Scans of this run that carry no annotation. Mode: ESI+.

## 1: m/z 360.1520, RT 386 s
mz	rel. int.
83.085	0.23
95.049	0.31
98.102	0.13
121.031	0.44
134.059	0.37
144.060	0.15
159.077	0.31
159.084	0.40
160.080	0.16
161.062	0.14
161.105	0.35
173.094	0.14
187.058	0.14
187.080	0.50
187.088	0.15
188.080	0.23
189.090	0.71
199.082	0.17
214.093	0.26
215.075	0.30
217.086	1.00
227.062	0.14
232.100	0.19
242.083	0.28
279.155	0.19
301.164	0.17
324.195	0.17
325.060	0.17

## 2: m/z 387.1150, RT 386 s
mz	rel. int.
84.047	0.10
114.090	0.27
148.987	0.17
148.992	0.13
157.143	0.14
161.033	0.10
164.157	0.30
209.173	0.22
215.126	0.35
220.185	0.15
224.177	0.11
225.045	0.24
225.218	0.10
243.127	0.19
265.102	0.10
274.126	0.12
283.076	0.62
283.090	1.00
284.085	0.24
287.141	0.57
287.155	1.00
296.996	0.11
305.182	0.11
330.265	0.11
332.094	0.15
342.175	0.15
370.265	0.20
372.090	0.13

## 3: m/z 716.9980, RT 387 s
mz	rel. int.
117.060	1.00
143.078	0.61
195.161	0.50
271.117	0.94
275.195	0.44
279.172	1.00
325.287	0.44
333.204	0.54
338.166	0.43
354.261	0.44
421.174	0.46
439.123	1.00
466.096	0.81
469.309	0.44
502.874	0.46
547.386	0.57
581.010	0.56
595.666	0.94
596.700	0.69
609.851	0.41
610.733	0.44
625.610	0.48
636.046	0.41
644.191	0.43
646.271	0.44
671.416	0.69
700.388	0.52
710.623	0.48

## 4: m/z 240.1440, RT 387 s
mz	rel. int.
69.074	0.10
95.086	0.10
103.061	0.15
121.091	0.11
125.029	0.11
142.906	0.23
157.086	0.20
159.027	0.17
165.080	0.12
170.090	0.15
170.100	0.31
182.095	0.30
183.108	0.10
184.119	0.18
185.123	0.10
193.104	0.16
196.111	0.57
196.123	0.44
197.098	0.09
207.098	0.11
210.122	0.31
210.132	1.00
210.143	0.73
211.134	0.24
224.126	0.25
224.144	0.47
225.151	0.50
225.163	0.23

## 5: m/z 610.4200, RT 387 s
mz	rel. int.
120.049	0.73
133.093	0.34
187.151	0.42
241.192	0.41
262.728	1.00
298.217	0.42
319.081	0.49
328.008	0.42
370.269	0.48
379.155	0.34
386.719	0.34
396.184	0.37
402.205	0.46
410.342	0.35
427.233	0.60
432.345	0.37
443.047	0.38
460.172	0.65
497.257	0.42
509.983	0.53
511.267	0.43
516.692	0.41
526.182	0.66
573.939	0.66
589.323	0.44
594.230	0.48
596.485	0.65
599.164	0.35

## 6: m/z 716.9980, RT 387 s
mz	rel. int.
89.067	0.01
99.044	0.03
335.166	0.02
376.197	0.01
379.275	0.01
382.125	0.02
400.141	0.01
402.132	0.03
456.217	0.01
479.280	0.01
497.497	0.01
519.336	0.02
529.148	0.01
531.850	0.01
546.200	0.01
546.917	0.02
555.210	0.01
555.668	0.03
573.200	0.01
588.424	0.01
593.902	0.01
602.875	0.01
622.502	0.01
677.084	0.01
683.769	0.03
690.493	0.01
706.999	0.01
717.007	1.00

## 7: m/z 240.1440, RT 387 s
mz	rel. int.
84.085	0.09
111.043	0.08
115.061	0.11
145.104	0.08
155.017	0.10
156.014	0.14
158.093	0.08
167.995	0.08
168.914	0.09
171.108	0.16
179.067	0.10
181.100	0.18
183.109	0.08
184.113	0.15
185.110	0.10
185.120	0.14
195.109	0.10
196.118	0.10
197.108	0.19
198.126	0.09
199.139	0.10
210.126	1.00
210.141	0.15
211.126	0.11
211.138	0.10
212.137	0.25
224.150	0.08
225.154	0.43

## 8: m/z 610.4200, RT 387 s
mz	rel. int.
134.090	0.29
155.068	0.32
316.206	0.32
377.208	0.32
391.169	0.77
425.342	0.54
439.211	0.33
450.183	0.29
457.067	0.29
460.199	0.34
465.787	0.37
480.183	0.35
490.121	0.27
499.320	0.27
512.268	0.58
513.288	0.29
523.129	0.34
549.190	0.26
565.224	0.29
580.719	0.59
588.367	1.00
588.442	0.27
593.158	0.39

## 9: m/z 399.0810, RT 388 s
mz	rel. int.
149.020	0.09
149.029	0.05
189.056	0.19
190.059	0.04
193.050	0.22
233.078	0.02
297.039	0.24
318.134	0.03
341.066	1.00
342.063	0.06
342.078	0.06
354.247	0.02

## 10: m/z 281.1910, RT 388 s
mz	rel. int.
72.043	0.04
82.037	0.02
83.087	0.06
100.041	1.00
101.046	0.06
181.132	0.02
182.119	0.58
183.121	0.03

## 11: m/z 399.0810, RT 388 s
mz	rel. int.
131.077	0.03
138.039	0.03
149.026	0.33
175.040	0.03
176.064	0.05
189.050	0.15
189.061	0.12
190.058	0.03
193.051	0.34
193.089	0.03
194.067	0.03
196.172	0.03
205.097	0.03
273.118	0.03
277.056	0.03
281.077	0.05
281.864	0.03
297.041	0.62
297.058	0.13
298.051	0.04
318.155	0.09
339.151	0.03
339.289	0.04
341.066	1.00
342.063	0.09
342.074	0.20
353.120	0.03
368.117	0.03

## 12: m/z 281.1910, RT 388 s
mz	rel. int.
72.044	0.03
83.088	0.03
100.040	1.00
101.045	0.04
181.133	0.02
182.117	0.71
183.124	0.03

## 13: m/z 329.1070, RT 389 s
mz	rel. int.
113.099	0.43
120.080	0.42
138.094	0.39
138.977	0.36
139.037	0.34
159.014	0.46
166.070	0.51
183.048	0.37
186.049	0.61
189.126	0.40
197.157	0.70
205.984	0.39
206.899	0.39
232.138	0.43
239.164	0.43
247.125	0.39
247.173	0.37
248.089	0.45
249.173	1.00
262.211	0.40
274.092	0.36
283.113	0.76
286.125	0.51
298.044	0.42
298.127	0.55
299.239	0.49
313.202	0.48
324.829	0.58

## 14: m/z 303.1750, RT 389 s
mz	rel. int.
91.054	0.36
105.071	0.42
109.098	0.38
114.094	0.35
117.050	0.44
117.071	0.61
125.062	0.53
158.999	0.39
164.145	0.39
176.112	0.36
177.096	0.56
180.966	0.79
188.079	0.39
199.029	0.50
205.066	0.45
205.084	0.74
209.892	0.68
211.114	0.38
212.148	0.58
231.114	0.39
245.209	0.44
257.202	0.42
258.150	0.77
272.148	0.45
285.218	0.80
285.240	1.00
286.215	0.36
303.178	0.86

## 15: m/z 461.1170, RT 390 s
mz	rel. int.
149.025	0.03
189.055	0.03
207.066	0.19
237.073	0.02
265.109	1.00
266.105	0.03
266.119	0.04

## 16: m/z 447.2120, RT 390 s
mz	rel. int.
70.068	0.35
98.030	0.99
98.095	0.48
112.114	0.45
121.029	0.29
145.106	0.52
163.124	0.32
186.107	0.83
187.137	0.32
250.226	0.37
262.217	0.46
267.186	0.38
268.142	0.34
274.071	0.37
284.227	1.00
302.056	0.79
304.921	0.40
317.093	0.48
319.104	0.33
338.219	0.36
348.269	0.32
350.049	0.29
357.076	0.37
365.195	0.34
369.819	0.47
391.009	0.29
429.184	0.34
430.259	0.43

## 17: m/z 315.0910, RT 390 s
mz	rel. int.
91.055	0.16
93.072	0.17
104.054	0.44
107.087	0.29
108.994	0.15
109.071	0.30
117.064	0.15
121.030	0.15
134.080	0.28
136.125	0.20
137.095	0.23
157.068	0.25
159.016	0.15
162.066	1.00
169.086	0.20
187.122	0.17
191.044	0.16
200.092	0.47
226.162	0.16
229.126	0.23
234.190	0.16
246.132	0.20
249.134	0.16
251.258	0.15
283.090	0.33
283.100	0.24
298.249	0.70
298.269	0.29

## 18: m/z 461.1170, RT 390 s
mz	rel. int.
149.025	0.03
189.053	0.03
197.042	0.03
207.066	0.24
265.107	1.00
266.111	0.09

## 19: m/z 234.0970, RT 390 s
mz	rel. int.
90.019	0.16
92.068	0.17
107.051	0.32
112.043	0.33
115.065	0.18
120.042	0.39
125.021	0.19
128.068	0.27
129.067	0.98
129.077	0.37
131.083	0.23
133.036	0.51
134.036	0.25
143.050	0.33
150.030	0.29
153.026	0.17
154.066	0.21
155.094	0.56
156.083	1.00
157.087	0.28
158.994	0.20
167.032	0.20
178.082	0.38
190.070	0.32
190.159	0.21
204.082	0.19
220.128	0.28
232.109	0.22

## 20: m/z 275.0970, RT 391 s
mz	rel. int.
83.083	0.04
91.055	0.08
93.072	0.03
105.032	0.04
107.048	0.15
107.055	0.05
111.082	0.03
111.094	0.03
131.085	0.04
133.070	0.03
135.081	1.00
143.078	0.03
143.091	0.06
145.025	0.04
145.035	0.03
147.083	0.04
149.127	0.04
155.083	0.10
158.062	0.06
159.078	0.03
160.093	0.03
172.132	0.05
173.097	0.05
176.124	0.04
184.126	0.03
201.129	0.05
258.120	0.03
258.224	0.05

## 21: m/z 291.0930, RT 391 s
mz	rel. int.
105.034	1.00
106.038	0.07
111.044	0.05
143.086	0.02
161.097	0.03
173.059	0.30
173.069	0.12
174.066	0.04
185.092	0.04
203.103	0.02
203.115	0.03

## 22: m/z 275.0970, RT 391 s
mz	rel. int.
55.062	0.04
60.046	0.04
79.049	0.03
79.055	0.04
83.082	0.03
83.087	0.06
91.055	0.11
93.073	0.03
97.070	0.04
105.036	0.18
105.072	0.11
107.050	0.27
107.084	0.04
111.085	0.12
115.056	0.05
131.090	0.03
135.081	1.00
143.086	0.08
143.093	0.04
155.086	0.07
159.076	0.04
159.082	0.03
161.096	0.04
173.101	0.05
183.120	0.05
183.135	0.10
193.107	0.05
229.159	0.05

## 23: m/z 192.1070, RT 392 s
mz	rel. int.
65.037	0.03
65.045	0.03
68.983	0.06
91.055	1.00
92.055	0.04
92.060	0.04
110.014	0.03
118.064	0.03
119.046	0.40
119.054	0.52
120.054	0.05
120.094	0.03
121.024	0.05
121.031	0.09
134.098	0.02
147.086	0.03
149.024	0.04
151.054	0.10
165.066	0.05
178.075	0.02
178.088	0.04

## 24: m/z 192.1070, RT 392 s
mz	rel. int.
66.025	0.02
68.989	0.05
91.056	1.00
92.055	0.04
93.061	0.05
98.103	0.03
110.003	0.04
110.010	0.04
118.048	0.04
119.050	0.95
119.055	0.36
120.056	0.03
120.062	0.05
132.024	0.02
149.023	0.05
151.055	0.08
165.069	0.02
176.115	0.02
178.089	0.03
190.072	0.02
192.104	0.02

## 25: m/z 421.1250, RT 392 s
mz	rel. int.
114.092	0.06
129.056	0.12
149.024	1.00
157.049	0.05
157.055	0.09
189.055	0.78
189.063	0.23
190.052	0.05
190.067	0.05
207.065	0.54
208.079	0.06
233.083	0.09
239.117	0.04
247.099	0.31
247.110	0.10
257.138	0.06
266.837	0.04
277.072	0.69
277.148	0.04
278.066	0.06
278.075	0.11
278.090	0.04
335.116	0.10
339.193	0.08
339.215	0.10
339.229	0.05
361.214	0.06
378.327	0.04

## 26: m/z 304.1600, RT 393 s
mz	rel. int.
91.057	0.12
95.056	0.08
100.074	0.08
107.048	0.34
128.067	0.05
131.088	0.09
135.077	0.98
135.086	1.00
136.084	0.12
139.051	0.06
141.086	0.11
142.121	0.17
159.076	0.39
159.083	0.79
161.096	0.11
165.094	0.16
176.114	0.09
177.082	0.08
190.039	0.06
204.105	0.08
222.132	0.07
223.141	0.07
263.129	0.07
276.192	0.14
286.163	0.07
286.219	0.10
286.248	0.11
290.123	0.07

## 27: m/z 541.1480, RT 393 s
mz	rel. int.
149.021	0.22
157.088	0.09
189.054	0.08
207.058	0.13
207.068	0.21
229.049	0.25
232.059	0.08
265.103	0.34
265.112	1.00
266.112	0.08
277.065	0.12
295.116	0.22
335.115	0.14
338.261	0.11
339.205	0.08
384.719	0.09
412.335	0.24
413.218	0.08
421.135	0.10
421.706	0.08
426.293	0.14
428.247	0.08
435.829	0.10
476.879	0.11
484.250	0.11
518.265	0.11
523.252	0.09
531.010	0.17

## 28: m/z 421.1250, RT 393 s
mz	rel. int.
87.045	0.05
111.045	0.08
127.041	0.05
133.032	0.09
149.024	0.87
157.045	0.05
157.063	0.10
189.056	1.00
190.061	0.08
197.114	0.04
207.058	0.23
207.067	0.68
208.062	0.06
213.204	0.04
247.095	0.36
247.110	0.18
248.138	0.04
265.112	0.07
268.226	0.04
277.072	0.85
278.074	0.05
335.111	0.14
335.128	0.11
339.211	0.10
347.124	0.11
358.228	0.04
363.131	0.06
363.143	0.05

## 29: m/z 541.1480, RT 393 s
mz	rel. int.
126.060	0.13
130.065	0.13
141.096	0.16
149.015	0.19
149.025	0.17
158.161	0.22
160.077	0.27
207.067	0.46
217.068	0.14
231.187	0.15
236.134	0.12
237.126	0.12
244.140	0.29
256.089	0.14
265.108	1.00
270.085	0.13
277.081	0.24
277.114	0.12
283.176	0.18
295.117	0.25
323.110	0.12
335.116	0.56
338.805	0.17
339.202	0.14
359.223	0.13
441.934	0.24
481.239	0.13
488.707	0.12

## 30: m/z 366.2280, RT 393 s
mz	rel. int.
267.152	1.00
268.158	0.11
284.180	0.32
326.174	0.03
349.235	0.08

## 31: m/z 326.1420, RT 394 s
mz	rel. int.
84.094	0.03
97.975	0.03
114.097	0.02
121.022	0.04
121.033	0.11
122.059	0.03
123.046	0.03
133.112	0.10
142.124	0.04
149.024	1.00
156.033	0.05
157.103	0.03
157.113	0.04
160.020	0.03
167.062	0.04
169.107	0.06
177.117	0.03
207.064	0.08
207.080	0.11
235.021	0.03
244.075	0.03
244.116	0.04
244.148	0.03
255.160	0.04
308.179	0.06
308.237	0.06
309.150	0.03
309.189	0.03

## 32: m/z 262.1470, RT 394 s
mz	rel. int.
58.067	0.03
67.054	0.03
83.085	0.03
86.059	0.07
86.067	0.03
91.056	0.02
107.049	0.08
135.081	1.00
136.087	0.06
140.146	0.14
141.145	0.03
163.079	0.05
164.086	0.03
180.102	0.18
232.107	0.05
233.119	0.03
246.134	0.03

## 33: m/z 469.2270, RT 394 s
mz	rel. int.
100.112	0.35
114.092	1.00
115.097	0.15
132.045	0.17
150.023	0.14
205.130	0.14
209.168	0.14
230.227	0.12
235.138	0.14
237.084	0.15
238.162	0.15
278.041	0.14
292.782	0.12
305.134	0.29
322.245	0.14
346.137	0.16
368.307	0.12
368.801	0.12
370.274	0.13
379.318	0.26
387.243	0.14
388.192	0.18
396.320	0.13
397.301	0.18
420.505	0.43
429.201	0.16
435.285	0.13
452.285	0.15

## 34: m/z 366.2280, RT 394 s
mz	rel. int.
239.160	0.02
267.153	1.00
268.154	0.09
268.167	0.03
284.180	0.33
285.182	0.03
326.177	0.03
349.232	0.07

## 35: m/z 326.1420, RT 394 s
mz	rel. int.
66.046	0.03
94.075	0.04
100.117	0.03
121.025	0.07
121.033	0.18
135.087	0.03
141.979	0.04
149.025	1.00
167.070	0.04
188.141	0.03
190.096	0.03
197.139	0.03
207.066	0.15
210.128	0.04
212.121	0.07
221.067	0.03
241.062	0.05
251.067	0.06
251.078	0.04
271.205	0.03
285.164	0.04
290.166	0.04
292.164	0.03
293.134	0.05
299.202	0.08
308.219	0.04
309.190	0.03
309.199	0.07

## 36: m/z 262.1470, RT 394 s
mz	rel. int.
86.062	0.05
107.050	0.08
135.081	1.00
136.084	0.04
140.142	0.14
147.068	0.03
180.101	0.11
180.114	0.03
232.117	0.07
247.131	0.02
247.139	0.06

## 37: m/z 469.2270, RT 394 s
mz	rel. int.
107.091	0.12
114.090	1.00
114.097	0.43
132.096	0.15
133.090	0.25
140.069	0.12
155.130	0.13
178.946	0.12
213.159	0.17
215.064	0.18
220.182	0.19
252.873	0.15
276.061	0.20
277.115	0.16
283.238	0.23
284.233	0.23
285.135	0.12
288.196	0.13
291.170	0.17
296.157	0.13
312.236	0.12
320.770	0.28
365.147	0.14
387.275	0.12
434.189	0.23
451.185	0.16
451.289	0.14
461.285	0.12

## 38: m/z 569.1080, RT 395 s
mz	rel. int.
149.021	0.08
149.030	0.07
177.116	0.04
207.061	0.03
207.073	0.13
207.088	0.03
208.070	0.07
229.049	1.00
242.141	0.03
256.145	0.04
277.195	0.04
345.054	0.04
363.074	0.03
381.094	0.04
394.254	0.04
395.072	0.07
396.079	0.05
396.104	0.04
403.104	0.15
428.208	0.03
453.103	0.14
453.121	0.38
454.115	0.04
479.141	0.06
488.051	0.04
516.751	0.03
559.106	0.03
560.294	0.04

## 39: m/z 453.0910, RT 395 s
mz	rel. int.
149.022	0.38
171.010	0.03
182.162	0.04
189.054	0.06
196.175	0.10
207.062	0.36
207.070	0.76
208.074	0.06
229.049	1.00
230.045	0.03
230.054	0.03
230.066	0.03
241.054	0.06
265.109	0.61
266.113	0.05
266.126	0.04
295.124	0.06
305.098	0.11
332.206	0.03
338.165	0.05
340.690	0.03
355.171	0.04
362.042	0.03
383.210	0.06
395.082	0.03
396.082	0.03
418.249	0.04
424.727	0.03

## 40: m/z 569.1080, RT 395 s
mz	rel. int.
127.022	0.07
133.080	0.05
157.090	0.16
171.013	0.09
207.065	0.30
211.159	0.05
229.048	1.00
230.049	0.18
259.130	0.05
321.171	0.07
322.269	0.07
345.194	0.08
359.297	0.05
380.270	0.06
385.024	0.07
395.055	0.05
395.066	0.12
398.267	0.13
413.304	0.05
428.439	0.05
444.801	0.06
453.114	0.49
453.130	0.19
467.161	0.06
524.240	0.07
551.231	0.05
551.395	0.06
559.055	0.05

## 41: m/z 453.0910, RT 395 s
mz	rel. int.
149.024	0.47
150.024	0.03
171.007	0.13
172.005	0.07
173.076	0.07
177.095	0.03
189.058	0.15
190.071	0.05
207.064	1.00
207.075	0.22
208.071	0.15
208.081	0.07
229.048	0.87
230.045	0.04
230.054	0.04
240.201	0.03
245.173	0.04
247.055	0.03
247.067	0.06
257.947	0.04
262.225	0.03
265.109	0.99
266.110	0.11
266.125	0.06
287.097	0.03
305.101	0.27
306.105	0.03
338.157	0.03

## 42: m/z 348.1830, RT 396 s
mz	rel. int.
69.068	0.22
114.092	1.00
135.021	0.25
151.145	0.36
155.064	0.51
161.103	0.36
175.063	0.22
179.074	0.36
188.102	0.24
191.122	0.69
192.030	0.34
196.988	0.28
204.984	0.28
213.199	0.28
239.187	0.23
243.169	0.23
248.129	0.33
261.147	0.42
273.195	0.30
285.190	0.35
307.143	0.24
321.116	0.35
321.196	0.24
330.180	0.84
331.186	0.40
331.208	0.90
341.079	0.24
348.178	0.31

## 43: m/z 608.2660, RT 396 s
mz	rel. int.
118.973	1.00
179.115	0.31
289.015	0.34
335.750	0.31
393.265	0.39
424.806	1.00
466.975	0.43
507.303	0.38
536.589	0.27
577.373	0.34
580.364	0.31

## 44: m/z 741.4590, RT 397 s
mz	rel. int.
81.011	0.02
169.099	0.02
212.150	0.01
277.129	0.01
309.292	0.05
339.135	0.02
339.287	0.02
350.108	0.01
352.308	0.02
354.173	0.01
393.063	0.01
498.745	0.03
542.964	0.01
560.373	0.01
591.326	0.02
592.935	0.01
593.211	0.02
653.370	0.01
677.616	0.01
686.966	0.02
704.994	0.01
705.020	0.01
705.999	0.02
706.350	0.01
711.198	0.01
717.810	0.01
720.951	0.01
741.467	1.00

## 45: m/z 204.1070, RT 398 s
mz	rel. int.
55.061	0.02
77.039	0.24
79.053	0.30
80.054	0.02
80.060	0.07
83.092	0.09
98.981	0.02
105.035	1.00
105.071	0.03
106.039	0.10
116.054	0.02
116.962	0.04
122.057	0.16
122.065	0.18
123.065	0.05
132.082	0.03
150.045	0.02
151.112	0.03
161.060	0.02
163.056	0.02
164.058	0.04
164.068	0.03
174.131	0.02
175.081	0.03
187.110	0.04
190.081	0.02
202.078	0.04

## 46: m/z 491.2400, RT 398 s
mz	rel. int.
114.100	0.36
133.088	0.82
135.087	0.33
151.114	0.30
177.028	0.32
190.070	0.46
227.175	0.29
232.003	0.29
251.184	0.47
269.054	0.69
287.063	0.30
287.102	0.32
289.174	0.37
295.216	0.29
325.163	0.49
325.764	0.37
344.119	0.36
351.672	0.42
371.338	1.00
374.131	0.31
375.678	0.34
396.176	0.30
409.077	0.38
417.833	0.29
432.240	0.33
455.316	0.42
462.966	0.34
474.329	0.33

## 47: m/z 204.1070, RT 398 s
mz	rel. int.
77.036	0.07
77.042	0.12
79.054	0.44
80.058	0.04
105.034	1.00
106.038	0.05
122.061	0.38
160.015	0.03
164.065	0.02

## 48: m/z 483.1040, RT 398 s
mz	rel. int.
100.111	0.43
112.113	0.65
114.089	0.41
160.075	0.43
189.070	0.99
207.060	0.48
207.069	0.35
213.198	0.42
219.096	0.37
229.051	0.45
236.073	0.36
251.197	0.36
259.111	0.40
265.113	0.61
289.108	0.43
304.095	0.36
312.100	0.38
321.207	0.52
349.206	1.00
363.791	0.86
371.225	0.39
403.219	0.36
409.324	0.38
414.067	0.41
441.199	0.38
441.996	0.36
448.369	0.56
465.145	0.42

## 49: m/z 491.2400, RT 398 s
mz	rel. int.
99.079	0.34
166.098	0.62
175.117	0.37
193.088	0.46
216.083	0.42
228.936	0.35
229.049	0.39
242.114	0.56
263.093	0.32
268.220	1.00
269.092	0.46
284.226	0.37
300.124	0.48
303.257	0.82
304.172	0.48
322.250	0.33
325.160	0.46
347.865	0.34
352.295	0.35
357.144	0.39
358.841	0.39
380.238	0.33
418.666	0.34
464.475	0.33
473.216	0.80
473.242	0.34
473.254	0.71
482.394	0.42

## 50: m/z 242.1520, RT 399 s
mz	rel. int.
105.032	0.23
128.058	0.34
129.075	0.72
141.075	0.27
143.088	0.32
154.080	0.39
155.088	0.41
155.099	0.26
171.080	0.27
171.098	0.39
171.110	0.57
171.119	0.22
172.109	0.37
172.116	0.20
185.117	0.76
185.129	0.80
186.122	0.26
197.130	1.00
198.131	0.32
198.143	0.29
199.126	0.45
199.141	0.48
200.134	0.23
209.118	0.26
212.147	0.21
224.142	0.71
224.154	0.23
225.084	0.33

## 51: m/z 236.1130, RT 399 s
mz	rel. int.
81.031	0.07
82.005	0.07
91.056	0.07
95.089	0.09
107.084	0.07
109.062	0.08
120.951	0.07
123.121	0.06
131.033	0.07
133.070	0.23
134.103	0.08
142.079	0.08
146.111	0.07
149.105	0.10
165.071	0.15
175.134	0.07
178.041	0.12
180.104	0.16
194.100	0.09
195.109	0.17
206.099	0.22
207.103	0.11
210.084	0.07
221.113	0.48
221.125	1.00
221.133	0.42
222.122	0.09
222.131	0.16

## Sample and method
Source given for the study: cover crops
Preparation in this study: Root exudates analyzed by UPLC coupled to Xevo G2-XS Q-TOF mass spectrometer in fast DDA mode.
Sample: material: root exudate
Title: CoverCrop RootExudates LCMS/MS DDA
Keywords: cover crops
